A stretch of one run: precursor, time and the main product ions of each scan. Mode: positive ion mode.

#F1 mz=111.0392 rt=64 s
74.9766 55
87.0034 93
97.0303 100
98.0355 100
99.0143 79

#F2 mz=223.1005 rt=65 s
76.0390 14
117.9566 31
131.0482 50
141.9648 43
156.9031 5
159.9684 100
183.0990 30
207.1638 45

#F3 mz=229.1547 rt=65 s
149.0579 64
159.9633 49
169.0886 48
175.1443 75
186.9768 56
204.9665 100
207.2268 64
211.0970 45
213.1116 51
229.1516 55

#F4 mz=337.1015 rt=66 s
136.0633 22
184.0229 23
225.1018 25
254.0619 22
267.9902 38
271.0613 20
274.9636 24
292.1818 30
319.3304 22
337.1043 100

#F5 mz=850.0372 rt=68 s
229.9204 59
395.9908 41
560.1824 40
563.9859 50
610.7147 42
636.9645 45
751.9235 41
801.9422 40
807.9900 100
850.0341 49

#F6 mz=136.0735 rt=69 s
91.0510 41
104.0113 44
106.9945 31
109.0981 40
116.9677 37
117.0710 48
136.0757 100

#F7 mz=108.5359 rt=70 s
87.0049 78
96.0089 100
98.0120 96
99.0776 29

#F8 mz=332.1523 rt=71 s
102.0520 34
105.0336 28
149.0609 100
185.1627 29
201.0860 34
210.1158 31
233.0599 29
292.9367 27
302.0571 29
307.1817 37

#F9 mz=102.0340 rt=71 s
79.0175 75
88.0215 96
97.0274 100
98.0317 93

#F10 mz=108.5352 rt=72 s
90.9505 100
98.0139 97
100.0854 66

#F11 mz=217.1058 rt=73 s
105.0336 39
123.0806 42
140.0904 39
159.1021 53
165.0902 46
173.0799 49
173.1139 49
183.1017 100
190.9611 39
217.1062 92

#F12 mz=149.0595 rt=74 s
102.0479 41
132.0012 46
149.0571 100

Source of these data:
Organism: Homo sapiens
Acquired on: maXis
Clinical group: psoriasis
Material: skin swab
Extract: ethanol-water (1:1)
Method: C18 reverse phase, ESI positive, maXis
Title: Metabolites of psoriasis vs healthy skin Pilot study
